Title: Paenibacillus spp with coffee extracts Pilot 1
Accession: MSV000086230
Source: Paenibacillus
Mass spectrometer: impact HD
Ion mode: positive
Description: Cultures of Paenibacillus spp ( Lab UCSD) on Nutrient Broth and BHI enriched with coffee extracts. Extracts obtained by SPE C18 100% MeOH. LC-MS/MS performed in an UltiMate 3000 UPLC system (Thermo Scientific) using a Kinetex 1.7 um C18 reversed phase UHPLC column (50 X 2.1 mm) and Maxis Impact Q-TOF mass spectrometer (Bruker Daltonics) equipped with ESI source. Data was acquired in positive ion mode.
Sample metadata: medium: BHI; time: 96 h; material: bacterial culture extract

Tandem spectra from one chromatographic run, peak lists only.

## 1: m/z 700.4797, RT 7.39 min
104.9552 (3) 184.8616 (3) 186.9681 (5) 214.9512 (3) 228.9646 (3) 268.9814 (4) 284.7971 (2) 389.2385 (2) 519.2521 (2) 637.4271 (3) 677.4509 (2) 684.9647 (4) 685.2130 (4) 696.9782 (2) 697.7004 (2) 698.4843 (3) 698.9755 (9) 700.4794 (100)

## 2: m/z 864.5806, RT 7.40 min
764.1915 (6) 783.5371 (8) 783.8755 (7) 784.2092 (8) 803.2231 (9) 827.3069 (6) 827.5580 (7) 841.5833 (51) 841.9192 (60) 842.2513 (46) 842.5853 (27) 842.9199 (10) 860.9302 (55) 861.2652 (100) 861.5981 (86) 861.9322 (49) 862.2654 (20) 862.5944 (10)

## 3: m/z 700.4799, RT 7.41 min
104.9556 (6) 184.8631 (4) 186.9700 (8) 228.9624 (5) 266.8722 (3) 268.9809 (4) 366.8052 (3) 429.2759 (3) 437.2100 (3) 637.4341 (4) 684.4584 (3) 684.9695 (3) 685.2162 (3) 685.4637 (3) 685.7039 (4) 697.4672 (3) 698.4808 (6) 700.4780 (100)

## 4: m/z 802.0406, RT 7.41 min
754.5151 (14) 764.1939 (16) 764.5270 (20) 765.0099 (17) 765.2671 (27) 765.5186 (31) 782.8708 (18) 783.5394 (71) 783.8729 (97) 784.2090 (47) 784.5424 (22) 798.2121 (42) 798.5482 (100) 798.7806 (15) 798.8840 (80) 799.2172 (43) 799.5510 (22) 802.0405 (66)

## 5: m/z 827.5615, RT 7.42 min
764.1929 (80) 764.5262 (100) 764.8609 (69) 765.1978 (37) 765.5264 (18) 765.8648 (8) 783.5402 (19) 783.8743 (19) 784.2068 (16) 784.5431 (7) 790.7855 (6) 802.8884 (9) 803.2180 (12) 803.5490 (8) 823.8021 (7) 824.0521 (8) 824.3011 (6) 827.5607 (27)

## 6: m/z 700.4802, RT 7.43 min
104.9545 (3) 157.0954 (2) 184.8639 (2) 186.9711 (4) 196.9662 (4) 209.9214 (2) 228.9626 (5) 254.9693 (3) 366.8045 (2) 519.2578 (2) 663.4498 (2) 684.4551 (4) 684.7122 (3) 684.9650 (4) 685.2140 (3) 697.7036 (3) 698.4814 (9) 700.4793 (100)

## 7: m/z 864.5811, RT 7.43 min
764.1932 (7) 783.5408 (9) 783.8698 (11) 802.8876 (8) 803.2223 (9) 803.5574 (8) 823.3074 (7) 841.5840 (42) 841.9185 (64) 842.2538 (52) 842.5836 (23) 842.9235 (12) 860.9288 (61) 861.2642 (100) 861.5981 (88) 861.9313 (54) 862.2649 (27) 862.5974 (13)

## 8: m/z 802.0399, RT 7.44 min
754.2568 (20) 754.7598 (19) 764.1921 (17) 764.5237 (20) 765.0189 (17) 765.2618 (28) 765.5120 (29) 783.5419 (74) 783.8726 (83) 784.2099 (46) 784.5419 (30) 798.2124 (47) 798.2912 (13) 798.5485 (100) 798.8837 (73) 799.2211 (38) 799.5491 (18) 802.0377 (59)

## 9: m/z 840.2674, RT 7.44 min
764.1926 (17) 764.5294 (17) 764.8582 (12) 782.8689 (12) 783.2025 (14) 783.5405 (78) 783.8741 (100) 784.2095 (71) 784.5405 (45) 784.8773 (15) 797.5456 (6) 801.5410 (15) 801.7926 (16) 802.0411 (13) 802.2905 (7) 838.0638 (15) 838.3144 (28) 838.5654 (27)

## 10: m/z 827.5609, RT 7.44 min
764.1926 (76) 764.5285 (100) 764.8615 (68) 765.1948 (33) 765.5294 (18) 783.5387 (17) 783.8748 (24) 784.2108 (11) 784.5461 (5) 787.0308 (6) 790.7820 (8) 802.8889 (10) 803.2178 (10) 803.5569 (8) 824.0566 (5) 824.3093 (6) 824.7991 (5) 827.5598 (30)

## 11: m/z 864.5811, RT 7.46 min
764.1916 (6) 783.5397 (8) 783.8763 (10) 784.2101 (7) 803.2195 (8) 803.5518 (8) 827.5640 (6) 841.5842 (42) 841.9182 (51) 842.2530 (44) 842.5873 (27) 842.9198 (9) 860.9324 (54) 861.2662 (100) 861.5999 (74) 861.9329 (49) 862.2666 (26) 862.6001 (10)

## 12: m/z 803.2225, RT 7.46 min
745.1822 (8) 754.5109 (10) 764.1961 (11) 764.5269 (8) 765.0167 (17) 765.2653 (20) 765.5145 (19) 765.7681 (9) 779.2086 (9) 782.8641 (10) 783.5397 (81) 783.8746 (100) 784.2084 (43) 784.5458 (26) 784.8757 (9) 799.5535 (11) 801.5380 (41) 803.2233 (83)

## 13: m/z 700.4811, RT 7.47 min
104.9546 (6) 157.0932 (9) 172.9531 (3) 186.9702 (6) 196.9674 (3) 214.9452 (3) 228.9638 (4) 266.8722 (3) 268.9801 (9) 651.6914 (3) 662.9454 (3) 665.9377 (3) 677.1940 (3) 677.4611 (3) 684.9698 (4) 685.2133 (5) 698.4896 (13) 700.4807 (100)

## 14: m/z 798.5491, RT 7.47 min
739.5109 (10) 754.0062 (20) 754.2567 (28) 754.5098 (30) 754.7567 (20) 764.1904 (9) 764.5236 (11) 765.0164 (18) 765.2672 (21) 765.5135 (9) 773.5259 (9) 776.5236 (16) 779.5258 (11) 779.7758 (11) 783.5381 (12) 783.8872 (11) 784.2086 (14) 798.5518 (100)

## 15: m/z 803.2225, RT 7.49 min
754.5115 (16) 764.1915 (8) 764.5270 (10) 764.8631 (9) 765.2662 (22) 765.5146 (21) 765.7617 (8) 766.0234 (9) 782.8673 (12) 783.1999 (14) 783.5404 (79) 783.8755 (85) 784.2103 (47) 784.5421 (21) 784.8740 (14) 799.5529 (12) 801.5416 (42) 803.2216 (100)

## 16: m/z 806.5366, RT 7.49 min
764.1960 (33) 764.5252 (40) 764.8610 (22) 765.0146 (12) 765.2621 (19) 765.5150 (26) 765.7697 (15) 783.5407 (74) 783.8744 (100) 784.2097 (70) 784.5436 (34) 784.8749 (18) 790.7798 (12) 802.8885 (57) 803.2247 (96) 803.5562 (70) 803.8904 (38) 804.2248 (13)

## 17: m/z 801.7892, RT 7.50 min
754.2640 (9) 754.5071 (11) 754.7592 (10) 765.0099 (10) 765.2679 (11) 765.5090 (11) 783.5407 (52) 783.8731 (58) 784.2095 (45) 784.5421 (19) 798.0450 (13) 798.2177 (56) 798.2867 (10) 798.5493 (100) 798.8845 (73) 799.2205 (35) 799.5536 (20) 801.7880 (40)

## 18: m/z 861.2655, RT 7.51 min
783.5397 (11) 783.8730 (11) 784.2029 (7) 798.5523 (7) 798.8836 (5) 802.8867 (15) 803.2214 (16) 803.5609 (13) 803.8945 (7) 816.2998 (6) 816.5504 (10) 823.5621 (5) 841.5842 (39) 841.9193 (46) 842.2531 (28) 842.5847 (19) 842.9189 (8) 861.2642 (100)

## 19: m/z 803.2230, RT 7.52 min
754.2581 (7) 754.5094 (9) 764.5278 (10) 765.0137 (8) 765.2661 (16) 765.5186 (19) 765.7661 (10) 780.0285 (8) 783.2071 (8) 783.5410 (68) 783.8762 (75) 784.2098 (45) 784.5463 (23) 784.8788 (8) 790.7830 (10) 799.5487 (8) 801.5389 (36) 803.2222 (100)

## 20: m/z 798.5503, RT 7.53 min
157.0729 (5) 754.0068 (18) 754.2594 (26) 754.5056 (21) 754.7548 (11) 755.0073 (10) 765.2675 (9) 765.5220 (7) 776.5175 (5) 780.0259 (11) 780.2766 (7) 780.5275 (5) 783.5399 (8) 783.8738 (12) 794.7906 (6) 795.5482 (5) 796.5405 (5) 798.5490 (100)

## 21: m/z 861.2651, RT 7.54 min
783.5415 (10) 783.8765 (11) 784.2104 (10) 798.5507 (7) 802.5496 (6) 802.8875 (18) 803.2222 (24) 803.5580 (15) 803.8922 (10) 816.2958 (7) 816.5535 (10) 816.8054 (6) 841.5840 (39) 841.9201 (49) 842.2550 (35) 842.5892 (15) 842.9199 (9) 861.2667 (100)

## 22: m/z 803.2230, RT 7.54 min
754.0071 (5) 754.5165 (6) 754.7623 (5) 764.8641 (5) 765.0159 (11) 765.2706 (10) 765.5201 (8) 779.7753 (5) 782.8688 (7) 783.2070 (9) 783.5412 (62) 783.8759 (71) 784.2108 (36) 784.5433 (17) 784.8735 (7) 799.5521 (7) 801.5408 (31) 803.2236 (100)

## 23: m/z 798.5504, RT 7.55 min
754.0059 (18) 754.2579 (23) 754.5093 (32) 754.7601 (16) 755.0038 (8) 757.7505 (7) 765.2695 (11) 765.5145 (5) 765.7619 (7) 773.8603 (6) 779.5226 (9) 779.7728 (9) 780.0255 (10) 780.2715 (7) 780.5284 (7) 783.5416 (10) 783.8760 (9) 798.5504 (100)

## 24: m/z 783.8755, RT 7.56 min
380.2401 (1) 743.2488 (1) 743.5012 (1) 743.7489 (1) 744.0100 (1) 764.1920 (10) 764.5265 (11) 764.8602 (6) 765.0104 (2) 765.1938 (3) 765.2612 (3) 765.5197 (3) 765.7675 (2) 780.0234 (2) 780.2786 (3) 780.5289 (2) 780.7787 (1) 783.8754 (100)

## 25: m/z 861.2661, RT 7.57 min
783.5449 (12) 783.8765 (13) 784.2112 (9) 802.5447 (5) 802.8876 (18) 803.2241 (25) 803.5591 (16) 803.8934 (9) 816.0447 (6) 816.2990 (9) 816.5509 (10) 816.8069 (7) 841.5832 (38) 841.9178 (48) 842.2521 (28) 842.5857 (19) 842.9186 (5) 861.2648 (100)

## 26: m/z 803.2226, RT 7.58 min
754.2599 (5) 754.7628 (5) 764.5284 (6) 765.2670 (11) 765.5181 (13) 780.0231 (5) 782.8699 (6) 783.2050 (9) 783.5396 (70) 783.8748 (64) 784.2097 (39) 784.5427 (22) 784.8765 (10) 787.0375 (6) 791.0342 (6) 799.2173 (7) 801.5388 (25) 803.2204 (100)

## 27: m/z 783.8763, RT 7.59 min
409.2593 (1) 496.3251 (1) 554.3723 (1) 739.5080 (1) 743.2509 (1) 764.1932 (8) 764.5325 (9) 764.8608 (5) 765.0145 (1) 765.2001 (3) 765.2644 (2) 765.5170 (3) 765.7712 (2) 780.0259 (2) 780.2766 (3) 780.5225 (3) 781.4996 (1) 783.8762 (100)

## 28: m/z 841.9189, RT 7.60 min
764.1913 (3) 764.5294 (3) 782.8679 (3) 783.2046 (4) 783.5411 (31) 783.8755 (37) 784.2122 (26) 784.5449 (15) 784.8793 (6) 801.5432 (2) 801.7894 (4) 802.0405 (3) 802.2913 (2) 827.3052 (2) 838.3162 (3) 838.5649 (5) 838.8099 (3) 841.9186 (100)

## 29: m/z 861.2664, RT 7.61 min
783.5435 (8) 783.8755 (12) 784.2095 (9) 798.5522 (6) 802.5551 (5) 802.8876 (17) 803.2255 (25) 803.5552 (21) 803.8936 (9) 816.2993 (8) 816.5543 (7) 816.7976 (6) 841.5830 (34) 841.9176 (33) 842.2559 (26) 842.5901 (15) 842.9221 (5) 861.2668 (100)

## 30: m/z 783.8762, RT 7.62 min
409.2589 (1) 447.2881 (1) 467.3000 (1) 743.2515 (2) 743.5003 (1) 764.1927 (6) 764.5261 (7) 764.8644 (4) 765.0128 (2) 765.1953 (2) 765.2671 (2) 765.5179 (3) 765.7686 (2) 780.0293 (1) 780.2805 (3) 780.5278 (2) 780.7777 (2) 783.8759 (100)

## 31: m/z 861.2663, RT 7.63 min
783.5437 (11) 783.8747 (12) 784.2100 (7) 798.5502 (7) 802.8892 (23) 803.2219 (24) 803.5555 (23) 803.8922 (11) 816.0514 (5) 816.3007 (9) 816.5549 (9) 816.8029 (6) 841.5862 (33) 841.9186 (36) 842.2555 (19) 842.5876 (12) 842.9198 (8) 861.2665 (100)

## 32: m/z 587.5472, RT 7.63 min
104.9563 (5) 172.9527 (2) 176.0399 (2) 184.8636 (4) 186.9696 (3) 254.9675 (1) 519.2582 (18) 520.2619 (5) 585.5378 (2) 587.5471 (100)

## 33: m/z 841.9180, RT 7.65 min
764.1854 (2) 764.5254 (2) 782.8699 (3) 783.2014 (3) 783.5399 (36) 783.8741 (46) 784.2099 (36) 784.5429 (18) 784.8767 (7) 801.5425 (3) 801.7906 (4) 802.0413 (3) 838.0660 (2) 838.3117 (2) 838.5633 (4) 838.8109 (3) 840.0462 (2) 841.9180 (100)

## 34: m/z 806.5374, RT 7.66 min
764.1903 (5) 764.5283 (5) 765.2672 (5) 765.5144 (6) 783.2085 (6) 783.5403 (63) 783.8755 (69) 784.2090 (46) 784.5464 (25) 784.8767 (9) 790.7811 (5) 791.0356 (8) 802.8882 (57) 803.2236 (100) 803.5577 (75) 803.8945 (40) 804.2259 (16) 804.5604 (6)

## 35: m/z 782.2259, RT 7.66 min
186.0987 (12) 438.2807 (14) 525.3492 (12) 743.2570 (14) 743.4981 (12) 764.1882 (52) 764.5237 (51) 764.8597 (40) 765.0145 (14) 765.2000 (17) 765.5145 (25) 778.5436 (18) 779.2021 (14) 779.5275 (71) 779.7744 (100) 780.0285 (100) 780.2771 (90) 780.5234 (41)

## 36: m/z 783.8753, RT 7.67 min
438.2794 (1) 554.3690 (1) 743.2547 (1) 743.5043 (1) 764.1913 (4) 764.5273 (5) 764.8578 (3) 765.0137 (1) 765.1960 (1) 765.2623 (2) 765.5248 (1) 765.7746 (1) 780.0258 (2) 780.2745 (4) 780.5280 (3) 780.7806 (1) 781.0211 (1) 783.8754 (100)

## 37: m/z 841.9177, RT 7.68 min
782.8741 (2) 783.2059 (3) 783.5417 (41) 783.8746 (54) 784.2082 (35) 784.5447 (19) 784.8778 (8) 785.2091 (2) 801.7838 (3) 802.2935 (2) 817.9005 (2) 838.0671 (2) 838.3166 (2) 838.5647 (4) 838.8130 (4) 839.0616 (2) 839.7872 (2) 841.9188 (100)

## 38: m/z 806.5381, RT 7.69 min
764.1945 (4) 764.5307 (4) 765.2626 (6) 765.5210 (4) 783.2017 (4) 783.5408 (57) 783.8753 (65) 784.2095 (45) 784.5421 (24) 784.8782 (9) 790.5333 (4) 802.5504 (4) 802.8895 (62) 803.2222 (100) 803.5576 (72) 803.8923 (44) 804.2247 (19) 804.5560 (5)

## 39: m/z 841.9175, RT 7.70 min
467.3008 (2) 782.8674 (3) 783.2028 (3) 783.5401 (42) 783.8740 (58) 784.2090 (38) 784.5422 (19) 784.8780 (8) 785.2137 (3) 801.5404 (2) 802.0350 (2) 817.5620 (2) 827.5598 (2) 838.0648 (2) 838.3152 (3) 838.5632 (3) 839.0580 (2) 841.9180 (100)

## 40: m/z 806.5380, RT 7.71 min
765.0096 (4) 765.2700 (5) 765.5175 (4) 783.2017 (3) 783.5424 (52) 783.8749 (71) 784.2108 (50) 784.5441 (25) 784.8799 (13) 785.2147 (5) 790.7867 (6) 791.0327 (5) 802.8873 (59) 803.2221 (100) 803.5574 (76) 803.8920 (43) 804.2254 (16) 804.5583 (7)

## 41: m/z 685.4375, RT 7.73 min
104.9557 (1) 176.0372 (1) 184.8627 (1) 186.9698 (2) 268.9792 (1) 519.2561 (4) 520.2579 (1) 647.3627 (9) 648.3691 (3) 683.4351 (1) 685.4368 (100)

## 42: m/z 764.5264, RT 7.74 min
467.2977 (2) 497.2752 (3) 519.2588 (3) 685.4372 (22) 686.4402 (9) 721.4874 (3) 728.4908 (2) 743.2539 (2) 743.7540 (3) 761.0198 (3) 761.2701 (5) 761.4291 (4) 761.5109 (5) 761.7611 (5) 762.0060 (4) 762.4321 (3) 762.4991 (3) 764.5278 (100)

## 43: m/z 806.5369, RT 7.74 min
765.0129 (3) 765.5156 (3) 783.5386 (57) 783.8735 (65) 784.2081 (48) 784.5420 (23) 784.8779 (11) 790.7849 (4) 791.0280 (4) 791.2798 (3) 802.5481 (4) 802.8871 (60) 803.2209 (100) 803.5555 (73) 803.8907 (41) 804.2271 (20) 804.5583 (8) 804.8967 (4)

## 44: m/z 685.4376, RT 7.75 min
64.9312 (1) 104.9543 (1) 184.8643 (1) 186.9681 (1) 268.9809 (1) 519.2574 (3) 520.2641 (1) 647.3630 (6) 648.3715 (2) 685.4368 (100)

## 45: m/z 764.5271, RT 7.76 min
102.0888 (6) 104.9548 (4) 186.9702 (6) 519.2554 (4) 685.4357 (31) 686.4426 (13) 687.4474 (4) 721.4808 (6) 743.5009 (4) 743.7474 (4) 744.0040 (4) 746.7431 (4) 746.9978 (4) 761.2598 (4) 761.4323 (8) 761.5182 (4) 762.0280 (4) 764.5258 (100)

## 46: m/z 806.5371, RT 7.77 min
765.5178 (3) 765.7668 (3) 783.5402 (53) 783.8754 (68) 784.2093 (45) 784.5435 (22) 784.8765 (11) 785.2168 (4) 790.7823 (5) 791.0299 (5) 791.2897 (3) 802.5483 (5) 802.8885 (59) 803.2222 (100) 803.5568 (71) 803.8914 (40) 804.2267 (19) 804.5620 (6)

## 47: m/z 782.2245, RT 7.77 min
389.2445 (11) 409.2581 (13) 447.2841 (12) 496.3272 (15) 719.8276 (12) 743.0063 (10) 743.2598 (10) 743.5007 (11) 764.1887 (10) 764.5200 (11) 764.8626 (11) 778.5361 (12) 778.8803 (16) 779.5224 (46) 779.7751 (100) 780.0251 (89) 780.2750 (63) 780.5270 (43)

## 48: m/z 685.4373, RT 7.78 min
104.9551 (1) 176.0405 (1) 184.8633 (1) 186.9684 (1) 254.9648 (1) 268.9759 (1) 519.2562 (4) 520.2670 (2) 647.3666 (5) 648.3668 (1) 685.4375 (100)

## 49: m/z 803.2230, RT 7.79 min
754.0118 (2) 754.2547 (2) 754.5155 (2) 754.7635 (2) 758.0095 (2) 758.2565 (2) 779.7769 (3) 780.0267 (4) 783.5414 (46) 783.8762 (44) 784.2085 (32) 784.5453 (14) 784.8752 (5) 785.2103 (2) 799.5520 (4) 799.8876 (3) 801.5406 (8) 803.2223 (100)

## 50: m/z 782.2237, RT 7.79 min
186.0987 (11) 409.2583 (14) 467.3031 (11) 496.3286 (8) 525.3435 (10) 719.8297 (10) 743.0013 (9) 743.2523 (9) 743.5005 (9) 764.5242 (19) 768.7701 (8) 778.5361 (9) 778.8663 (9) 779.5276 (60) 779.7763 (100) 780.0269 (77) 780.2764 (63) 780.5270 (31)

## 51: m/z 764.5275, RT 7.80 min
102.0903 (9) 104.9557 (5) 172.9531 (5) 186.9715 (5) 268.9825 (6) 685.4380 (44) 686.4390 (14) 721.2458 (4) 721.7350 (5) 728.7335 (5) 738.8377 (3) 739.1600 (4) 743.5041 (7) 761.2653 (8) 761.4287 (10) 761.5070 (10) 761.7684 (5) 764.5273 (100)

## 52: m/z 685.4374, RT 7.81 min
104.9556 (1) 172.9542 (1) 184.8622 (1) 186.9717 (1) 519.2549 (5) 520.2609 (1) 647.3648 (2) 648.3688 (1) 685.4370 (100)

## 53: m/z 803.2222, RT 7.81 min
754.2603 (3) 758.0068 (2) 779.5273 (3) 780.0214 (2) 780.2775 (2) 780.5244 (2) 783.5411 (45) 783.8750 (48) 784.2090 (28) 784.5429 (16) 784.8787 (8) 785.2144 (2) 790.7889 (2) 799.2180 (2) 799.5553 (3) 801.0358 (2) 801.5374 (6) 803.2214 (100)

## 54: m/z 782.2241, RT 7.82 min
409.2608 (10) 438.2794 (10) 447.2858 (15) 496.3292 (11) 505.3338 (11) 679.4594 (8) 719.4919 (10) 743.2601 (15) 743.4977 (15) 764.1869 (9) 768.7806 (8) 778.5352 (14) 778.8662 (12) 779.5234 (71) 779.7757 (100) 780.0261 (86) 780.2803 (71) 780.5238 (55)

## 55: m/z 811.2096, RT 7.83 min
764.1893 (4) 765.0197 (6) 765.2585 (5) 768.5273 (6) 769.0188 (7) 769.2740 (6) 783.5393 (82) 783.8742 (100) 784.2093 (73) 784.5435 (47) 784.8781 (41) 785.2079 (14) 790.5273 (9) 790.7848 (10) 791.0280 (9) 791.2823 (6) 791.5331 (5) 807.8825 (5)

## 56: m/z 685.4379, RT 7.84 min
104.9554 (1) 172.9530 (1) 176.0379 (1) 176.9879 (1) 186.9697 (1) 268.9796 (1) 519.2585 (3) 520.2604 (1) 608.4164 (1) 647.3615 (1) 683.3453 (1) 685.4379 (100)

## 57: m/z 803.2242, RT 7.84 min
754.2585 (2) 754.5062 (2) 757.7596 (2) 758.5157 (2) 779.5242 (2) 779.7747 (2) 780.0269 (3) 780.2744 (2) 783.5416 (43) 783.8758 (53) 784.2100 (27) 784.5435 (13) 784.8792 (5) 785.2151 (2) 787.0370 (2) 799.5548 (3) 801.5426 (5) 803.2222 (100)

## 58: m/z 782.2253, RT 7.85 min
175.1069 (9) 186.0983 (8) 380.2372 (10) 447.2859 (10) 467.3026 (9) 496.3248 (11) 505.3290 (10) 743.0016 (8) 743.5004 (13) 764.1893 (9) 765.5151 (9) 778.5422 (11) 778.8686 (12) 779.5251 (53) 779.7780 (85) 780.0261 (100) 780.2774 (67) 780.5286 (39)

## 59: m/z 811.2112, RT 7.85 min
768.7731 (6) 769.0156 (9) 769.2701 (8) 783.5422 (83) 783.8761 (100) 784.2100 (81) 784.5460 (52) 784.8812 (30) 785.2144 (20) 790.5366 (5) 790.7838 (11) 791.0320 (12) 791.1995 (7) 791.2851 (12) 791.5334 (7) 807.9014 (6) 808.2233 (7) 808.5631 (6)

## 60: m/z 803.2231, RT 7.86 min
754.2573 (2) 754.7573 (2) 758.0137 (2) 765.5252 (1) 779.5229 (2) 779.7792 (2) 780.0322 (2) 783.5409 (40) 783.8743 (38) 784.2089 (26) 784.5446 (11) 784.8790 (5) 785.2094 (2) 790.7880 (2) 799.5470 (2) 801.3052 (2) 801.5373 (4) 803.2225 (100)

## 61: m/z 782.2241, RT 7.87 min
117.0564 (9) 409.2583 (11) 467.3004 (10) 496.3247 (14) 554.3685 (9) 554.8754 (8) 719.8279 (9) 736.2495 (9) 743.2531 (13) 743.5057 (10) 769.0147 (7) 778.5390 (13) 778.8740 (12) 779.5276 (67) 779.7750 (100) 780.0251 (91) 780.2755 (63) 780.5290 (51)

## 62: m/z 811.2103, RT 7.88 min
768.5171 (6) 768.7664 (8) 769.0189 (6) 769.2722 (5) 783.5428 (77) 783.8748 (100) 784.2098 (75) 784.5449 (44) 784.8778 (27) 785.2137 (13) 790.7790 (9) 791.0344 (14) 791.2772 (7) 791.5341 (8) 807.5574 (5) 807.8886 (6) 808.2218 (5) 808.5527 (5)

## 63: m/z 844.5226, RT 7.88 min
685.4360 (4) 783.5405 (55) 783.8752 (71) 784.2089 (52) 784.5433 (24) 784.8774 (12) 785.2096 (6) 802.8910 (3) 805.2931 (4) 805.7958 (3) 822.5696 (3) 841.5840 (73) 841.8146 (5) 841.9189 (100) 842.0684 (8) 842.2512 (81) 842.5865 (45) 842.9205 (21)

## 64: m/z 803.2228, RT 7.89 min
754.5096 (2) 757.5172 (2) 757.7629 (2) 779.5289 (2) 779.7734 (4) 780.0318 (3) 780.2825 (2) 783.5393 (37) 783.8740 (42) 784.0277 (2) 784.2092 (24) 784.5438 (12) 784.8761 (5) 791.0297 (2) 799.5415 (2) 801.2881 (2) 801.5380 (5) 803.2218 (100)

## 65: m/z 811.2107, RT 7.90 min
768.5159 (6) 768.7675 (8) 769.0199 (10) 769.2715 (9) 783.5398 (73) 783.8759 (100) 784.2107 (67) 784.5434 (52) 784.8778 (32) 785.2138 (14) 785.5482 (5) 790.5327 (5) 790.7786 (8) 791.0368 (8) 791.2867 (7) 807.8917 (6) 808.2246 (6) 808.5580 (5)

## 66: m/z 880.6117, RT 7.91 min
783.5446 (14) 783.8709 (16) 784.2059 (14) 802.8903 (11) 803.2243 (18) 803.5610 (14) 822.2394 (19) 822.5737 (10) 841.5823 (10) 860.9321 (56) 861.2658 (65) 861.5955 (43) 861.9298 (24) 862.2668 (11) 877.2719 (10) 878.3441 (11) 878.5976 (11) 880.6121 (100)

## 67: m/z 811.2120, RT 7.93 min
768.5181 (7) 768.7691 (10) 769.0245 (7) 769.2708 (7) 769.5291 (6) 783.5407 (94) 783.8747 (100) 784.2094 (82) 784.5444 (60) 784.8796 (33) 785.2160 (11) 785.5532 (5) 790.5330 (8) 790.7844 (10) 791.0408 (7) 791.2789 (8) 807.5511 (7) 807.8989 (5)

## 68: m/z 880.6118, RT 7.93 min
783.5406 (16) 783.8802 (11) 802.8859 (15) 803.2234 (19) 803.5568 (16) 817.5656 (10) 821.5652 (11) 822.2348 (15) 822.5637 (20) 822.9001 (14) 860.9287 (56) 861.2652 (66) 861.5995 (39) 861.9352 (22) 876.9474 (16) 878.1019 (10) 878.5988 (15) 880.6123 (100)

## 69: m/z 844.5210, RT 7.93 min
685.4425 (4) 783.5413 (69) 783.8762 (90) 784.2106 (66) 784.5436 (37) 784.8776 (15) 785.2117 (4) 803.2204 (4) 805.5392 (4) 805.7944 (4) 822.5742 (4) 841.5829 (66) 841.8173 (9) 841.9190 (100) 842.0673 (8) 842.2525 (80) 842.5876 (46) 842.9211 (18)

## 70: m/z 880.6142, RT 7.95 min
783.5488 (13) 783.8746 (19) 784.2073 (16) 802.8872 (19) 803.2244 (22) 803.5610 (13) 822.5708 (21) 822.9085 (16) 841.8139 (11) 860.9329 (45) 861.2657 (71) 861.5994 (43) 861.9374 (29) 862.2709 (13) 876.9420 (20) 878.3445 (13) 878.5985 (13) 880.6132 (100)

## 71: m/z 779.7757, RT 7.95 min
117.0558 (13) 389.2457 (18) 438.2758 (17) 467.3016 (16) 467.8022 (16) 496.3261 (20) 496.8258 (13) 525.8490 (12) 583.3909 (13) 719.4902 (13) 719.8273 (22) 720.1655 (12) 758.0079 (12) 776.2803 (17) 777.5382 (18) 777.8798 (23) 778.2045 (22) 779.7776 (100)

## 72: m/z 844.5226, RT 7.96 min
685.4364 (5) 783.5419 (58) 783.8764 (73) 784.2113 (57) 784.5443 (29) 784.8788 (12) 785.2141 (5) 803.2235 (4) 805.2974 (4) 805.5476 (4) 822.5737 (4) 841.5842 (69) 841.8193 (9) 841.9183 (100) 842.0669 (8) 842.2534 (72) 842.5875 (37) 842.9205 (19)

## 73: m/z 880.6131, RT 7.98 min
783.8735 (15) 784.2059 (12) 802.8852 (10) 803.2261 (17) 803.5534 (10) 822.2335 (20) 822.5719 (16) 822.9059 (19) 841.8134 (10) 860.9299 (60) 861.2672 (73) 861.5992 (49) 861.9334 (24) 876.6121 (12) 876.9454 (12) 878.5970 (13) 878.8456 (12) 880.6109 (100)

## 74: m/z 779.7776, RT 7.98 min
117.0567 (13) 380.2359 (12) 389.2442 (14) 409.2623 (14) 438.2826 (11) 467.3061 (17) 496.3244 (11) 525.3435 (12) 719.4964 (12) 719.8257 (24) 720.1627 (15) 732.7470 (11) 737.4987 (10) 757.5099 (15) 777.5344 (23) 777.8711 (12) 778.2065 (27) 779.7749 (100)
